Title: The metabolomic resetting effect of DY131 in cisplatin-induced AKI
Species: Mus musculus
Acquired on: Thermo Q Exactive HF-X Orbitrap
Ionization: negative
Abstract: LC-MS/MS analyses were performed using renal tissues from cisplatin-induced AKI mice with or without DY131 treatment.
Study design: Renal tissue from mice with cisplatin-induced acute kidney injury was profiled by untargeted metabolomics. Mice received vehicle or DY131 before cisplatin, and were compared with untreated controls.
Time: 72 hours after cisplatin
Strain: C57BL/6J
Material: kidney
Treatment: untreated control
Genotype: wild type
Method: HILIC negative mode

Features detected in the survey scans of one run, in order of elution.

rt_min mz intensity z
5.69 140.034 3.0e4 -
5.70 114.935 2.2e5 -
5.70 253.092 1.1e5 -
5.70 175.983 8.4e4 -
5.70 105.018 7.4e4 -
5.70 126.030 6.1e4 -
5.70 199.968 4.7e4 -
5.70 125.034 3.7e4 -
5.70 145.049 3.2e4 -
5.70 92.024 2.7e4 -
5.72 148.039 4.4e4 -
5.72 167.012 4.1e4 -
5.72 199.097 3.1e4 -
5.72 448.845 1.5e4 -
5.74 269.125 1.7e5 -
5.74 277.060 2.6e4 -
5.74 334.838 2.2e4 -
5.74 209.045 2.0e4 -
5.74 432.814 1.2e4 -
5.75 159.964 3.0e4 -
5.75 252.892 2.6e4 -
5.75 350.869 2.5e4 -
5.77 109.039 4.9e4 -
5.77 218.006 4.9e4 -
5.78 102.055 1.4e5 -
5.78 211.081 4.3e4 -
5.78 236.860 2.6e4 -
5.80 179.055 8.7e4 -
5.80 133.013 7.9e4 -
5.80 129.055 6.5e4 -
5.80 143.070 5.0e4 -
5.80 144.065 3.9e4 -
5.80 162.055 2.4e4 -
5.80 194.081 1.7e4 -
5.80 105.959 1.5e4 -
5.81 203.022 3.2e4 -
5.81 280.236 2.2e4 -
5.81 253.217 2.1e4 -
5.83 125.017 1.7e5 -
5.83 196.993 2.2e4 -
5.83 191.019 2.0e4 -
5.83 193.008 1.3e4 -
5.85 256.236 5.8e4 -
5.85 235.980 2.2e4 -
5.85 153.029 1.7e4 -
5.85 235.181 1.4e4 -
5.86 187.096 1.3e5 1
5.86 174.991 6.8e4 -
5.86 217.107 4.6e4 -
5.86 236.105 1.1e4 -
5.88 167.020 1.2e5 -
5.88 171.102 1.2e5 -
5.88 311.168 2.6e4 -
5.88 199.169 1.7e4 -
5.88 376.906 1.1e4 -
5.88 248.973 1.1e4 -
5.88 389.291 7.3e3 -
5.89 272.161 6.6e4 -
5.89 140.028 4.6e4 -
5.89 165.018 4.3e4 -
5.89 213.016 2.9e4 -
5.89 419.064 2.2e4 -
5.89 428.071 2.2e4 -
5.91 241.011 2.3e4 -
5.92 149.044 7.2e4 -
5.92 184.097 2.0e4 -
5.92 220.006 1.8e4 -
5.92 234.975 9.1e3 -
5.94 205.082 5.8e4 -
5.94 269.070 4.8e4 -
5.94 169.061 1.6e4 -
5.94 242.051 1.0e4 -
5.96 191.055 8.2e4 -
5.96 207.050 4.1e4 -
5.96 341.146 1.1e4 -
5.97 185.081 3.8e4 -
5.99 193.985 2.2e5 -
5.99 269.212 1.8e4 -
5.99 360.035 1.8e4 -
5.99 335.040 1.7e4 -
5.99 241.119 1.5e4 -
5.99 104.034 1.2e4 -
6.00 172.024 2.5e5 -
6.00 145.061 1.0e5 -
6.00 199.035 6.5e4 -
6.00 129.018 5.9e4 -
6.00 240.098 3.7e4 -
6.00 248.002 1.8e4 -
6.02 93.033 1.5e4 -
6.02 160.039 1.4e4 -
6.02 71.013 7.1e3 -
6.04 260.088 7.9e4 -
6.04 280.061 3.7e4 -
6.04 78.958 1.4e4 -
6.04 299.006 1.1e4 -
6.05 294.029 1.9e5 1
6.05 112.998 7.6e4 -
6.05 127.896 2.3e4 -
6.05 91.028 2.3e4 -
6.05 216.050 2.0e4 -
6.07 123.901 1.4e5 -
6.07 192.989 1.2e5 -
6.07 125.899 5.3e4 -
6.07 190.014 4.7e4 -
6.07 234.025 2.1e4 -
6.08 237.061 1.2e4 -
6.10 103.002 2.2e5 -
6.10 429.126 8.1e4 -
6.10 537.665 7.9e4 1
6.10 79.956 2.0e4 -
6.10 306.083 1.5e4 -
6.10 106.040 1.2e4 -
6.12 309.170 4.5e4 -
6.12 327.181 4.4e4 -
6.12 208.045 3.2e4 -
6.12 252.054 3.0e4 -
6.12 254.014 2.1e4 -
6.12 160.060 2.0e4 -
6.12 315.081 1.7e4 -
6.13 525.663 1.7e5 2
6.16 196.994 1.4e5 -
6.18 316.049 2.3e5 -
6.18 147.066 1.6e5 -
6.21 614.985 1.4e5 -
6.21 109.051 8.5e4 -
6.21 157.122 7.3e4 -
6.22 110.024 8.2e4 -
6.24 152.034 1.1e5 -
6.25 74.024 2.3e5 -
6.27 218.006 3.3e4 -
6.28 203.028 1.8e5 -
6.28 123.901 1.4e5 -
6.30 166.050 4.8e4 -
6.30 243.098 4.3e4 -
6.30 340.067 3.2e4 -
6.32 116.070 1.5e5 -
6.32 485.633 2.1e4 -
6.32 227.201 1.7e4 -
6.33 173.092 1.5e5 -
6.33 286.060 1.4e5 -
6.33 202.083 4.0e4 -
6.33 162.055 2.2e4 -
6.33 241.094 1.7e4 -
6.35 227.067 7.0e4 -
6.36 159.029 6.4e4 -
6.36 93.033 1.6e4 -
6.38 71.013 5.8e4 -
6.38 143.990 4.8e4 -
6.38 146.024 3.7e4 -
6.38 216.098 3.1e4 -
6.38 153.030 2.6e4 -
6.38 127.896 1.8e4 -
6.38 320.038 1.7e4 -
6.39 265.083 1.5e5 -
6.39 196.993 3.6e4 -
6.39 154.036 2.9e4 -
6.39 398.123 1.7e4 -
6.39 310.174 1.4e4 -
6.41 172.957 1.4e5 -
6.41 129.018 9.1e4 -
6.41 150.041 6.7e4 -
6.41 193.035 6.1e4 -
6.41 145.049 4.4e4 -
6.41 232.013 4.4e4 -
6.41 172.001 4.0e4 -
6.41 82.953 4.0e4 -
6.41 122.975 3.4e4 -
6.41 293.176 3.0e4 -
6.41 225.168 2.7e4 -
6.41 253.056 2.2e4 -
6.41 302.073 2.0e4 -
6.41 132.867 1.8e4 -
6.41 207.062 1.7e4 -
6.41 190.036 1.6e4 -
6.41 357.089 1.5e4 -
6.41 431.071 1.3e4 -
6.41 247.989 1.3e4 -
6.41 211.108 1.1e4 -
6.42 179.055 1.3e5 -
6.42 239.077 1.0e5 -
6.42 213.051 4.0e4 -
6.42 86.024 3.8e4 -
6.42 235.953 3.4e4 -
6.42 244.093 2.1e4 -
6.42 230.067 1.9e4 -
6.42 186.076 1.3e4 -
6.42 183.102 1.2e4 -
6.44 103.002 2.6e5 -
6.44 341.108 1.6e5 -
6.44 404.104 9.2e4 -
6.44 158.045 4.6e4 -
6.44 316.078 2.2e4 -
6.44 160.024 2.0e4 -
6.46 313.104 4.6e4 -
6.46 337.078 4.5e4 -
6.46 166.983 2.8e4 -
6.46 315.081 2.7e4 -
6.46 202.035 2.4e4 -
6.46 278.000 2.1e4 -
6.46 301.104 1.4e4 -
6.47 224.022 1.2e5 -
6.47 159.065 5.9e4 -
6.47 360.035 2.3e4 -
6.47 194.081 1.2e4 -
6.49 189.978 3.4e4 -
6.50 164.038 1.7e5 -
6.50 297.003 3.9e4 -
6.50 187.097 3.9e4 -
6.50 80.964 1.9e4 -
6.50 253.092 1.8e4 -
6.52 244.130 3.1e4 -
6.52 311.168 2.8e4 -
6.52 172.097 1.6e4 -
6.53 105.018 4.3e4 -
6.53 100.003 3.0e4 -
6.53 185.081 2.9e4 -
6.53 282.252 2.3e4 -
6.55 102.055 2.2e5 -
6.55 129.055 6.6e4 -
6.55 308.098 3.9e4 -
6.55 445.603 3.2e4 -
6.57 303.051 2.3e4 -
6.57 249.046 2.3e4 -
6.58 227.064 1.5e5 -
6.58 189.087 1.3e5 -
6.58 167.043 1.2e5 -
6.58 481.164 4.8e4 -
6.58 199.169 1.6e4 -
6.60 138.019 1.5e5 -
6.60 291.131 1.0e5 -
6.60 109.039 7.5e4 -
6.60 125.034 6.9e4 -
6.60 329.087 4.2e4 -
6.60 208.057 3.1e4 -
6.60 156.000 3.0e4 -
6.60 91.029 2.7e4 -
6.60 243.098 2.4e4 -
6.60 319.026 2.2e4 -
6.61 211.083 4.1e4 -
6.61 79.956 2.6e4 -
6.61 212.092 2.4e4 -
6.61 82.029 1.2e4 -
6.63 197.032 2.1e5 -
6.63 129.018 2.0e5 -
6.63 85.028 1.4e5 -
6.63 171.102 8.6e4 -
6.63 174.991 5.2e4 -
6.63 143.070 5.0e4 -
6.63 302.135 4.0e4 -
6.64 203.103 1.9e5 -
6.64 210.007 7.8e4 -
6.64 355.067 7.2e4 -
6.64 311.037 5.3e4 -
6.64 272.086 4.8e4 -
6.64 198.087 3.4e4 -
6.64 278.001 2.2e4 -
6.64 186.037 2.2e4 -
6.64 160.910 2.1e4 -
6.64 168.102 2.0e4 -
6.64 258.072 1.9e4 -
6.66 113.034 1.8e5 -
6.66 114.018 1.5e5 -
6.66 299.097 1.0e5 -
6.66 245.113 7.2e4 -
6.66 216.023 7.1e4 -
6.66 71.013 3.4e4 -
6.66 170.056 2.5e4 -
6.67 339.096 1.3e5 1
6.67 196.053 1.1e5 -
6.67 316.150 3.1e4 -
6.67 140.034 3.1e4 -
6.67 191.055 2.5e4 -
6.69 213.049 2.0e4 -
6.70 207.014 1.3e5 -
6.70 287.124 1.2e5 -
6.70 380.061 8.8e4 -
6.70 235.953 2.0e4 -
6.70 227.201 1.5e4 -
6.72 369.098 2.0e5 -
6.72 172.097 1.4e4 -
6.74 182.021 6.5e4 -
6.74 85.003 6.0e4 -
6.74 158.081 4.0e4 -
6.74 303.233 1.9e4 -
6.75 168.980 1.6e5 -
6.75 114.935 1.4e5 -
6.75 383.114 1.2e5 -
6.75 202.071 1.0e5 -
6.75 102.026 7.2e4 -
6.77 573.219 1.7e5 -
6.77 197.021 1.1e5 -
6.77 253.009 6.6e4 -
6.77 148.039 4.8e4 -
6.78 374.121 2.2e5 -
6.78 302.100 1.4e5 -
6.78 210.053 7.9e4 -
6.78 218.006 3.1e4 -
6.80 73.028 2.1e5 -
6.80 124.039 9.3e4 -
6.80 129.055 8.1e4 -
6.80 450.137 5.3e4 -
6.83 381.084 2.5e5 -
6.83 144.065 2.4e5 -
6.83 202.035 1.4e5 -
6.83 187.108 1.3e5 -
6.83 170.045 9.6e4 -
6.83 79.956 5.1e4 -
6.83 273.108 4.0e4 -
6.84 175.024 1.5e5 -
6.84 177.039 1.1e5 -
6.84 143.034 9.4e4 -
6.84 163.024 7.4e4 -
6.84 178.050 7.0e4 -
6.84 327.181 5.6e4 -
6.84 166.983 5.3e4 -
6.84 176.034 4.6e4 -
6.84 404.089 4.3e4 -
6.84 173.081 3.9e4 -
6.84 158.909 3.8e4 -
6.84 259.130 3.6e4 -
6.86 367.104 2.2e5 -
6.86 159.029 1.3e5 -
6.86 225.061 1.0e5 -
6.86 167.996 6.3e4 -
6.86 105.018 4.2e4 -
6.87 78.958 2.4e5 -
6.87 230.066 9.0e4 -
6.87 142.050 8.4e4 -
6.87 122.975 4.3e4 -
6.89 275.032 2.2e5 -
6.89 85.028 1.3e5 -
6.89 171.102 9.3e4 -
6.89 221.066 6.2e4 -
6.90 199.000 1.3e5 -
6.90 251.003 9.4e4 -
6.90 296.051 8.0e4 -
6.92 288.120 4.4e4 -
6.93 324.093 1.7e5 -
6.93 313.151 2.7e4 -
6.95 116.034 1.3e5 -
6.95 310.093 5.2e4 -
6.97 337.063 1.9e5 -
6.97 227.114 1.4e5 -
6.97 305.135 4.5e4 -
6.98 806.130 1.1e5 -
6.98 293.099 1.0e5 -
6.98 228.048 9.0e4 -
6.98 331.055 8.1e4 -
6.98 244.013 7.9e4 -
6.98 488.162 6.6e4 -
6.98 256.236 5.8e4 -
6.98 207.014 4.5e4 -
7.00 96.968 2.0e5 -
7.00 391.571 1.3e5 -
7.00 145.559 1.1e5 -
7.00 325.184 4.6e4 -
7.00 375.018 4.3e4 -
7.04 250.057 2.1e5 -
7.06 341.146 7.9e4 -
7.06 96.008 2.8e4 -
7.07 177.039 2.0e5 -
7.07 225.149 1.8e4 -
7.09 301.065 5.0e4 -
7.09 174.991 5.0e4 -
7.09 204.051 4.6e4 -
7.09 300.120 3.4e4 -
7.09 71.013 2.8e4 -
7.09 203.022 2.0e4 -
7.09 316.116 1.8e4 -
7.10 287.049 2.1e5 -
7.10 236.987 1.7e5 -
7.10 112.998 7.6e4 -
7.10 314.965 7.3e4 -
7.10 229.011 5.7e4 -
7.10 235.991 5.4e4 -
7.10 267.096 4.9e4 -
7.10 227.103 3.6e4 -
7.10 162.055 2.9e4 -
7.10 92.024 2.7e4 -
7.10 158.909 2.7e4 -
7.10 303.023 2.7e4 -
7.10 346.987 2.2e4 -
7.10 297.153 2.1e4 -
7.12 309.031 3.7e4 -
7.12 284.125 2.3e4 -
7.12 86.024 2.3e4 -
7.12 346.055 2.2e4 -
7.12 108.044 1.4e4 -
7.14 163.024 1.1e5 -
7.14 359.193 7.6e4 -
7.14 327.072 3.7e4 -
7.14 619.069 3.4e4 -
7.14 321.130 3.4e4 -
7.14 185.081 2.8e4 -
7.14 247.970 2.8e4 -
7.14 452.591 2.6e4 -
7.14 253.217 2.5e4 -
7.14 303.232 2.0e4 -
7.14 284.267 2.0e4 -
7.15 203.030 2.0e5 -
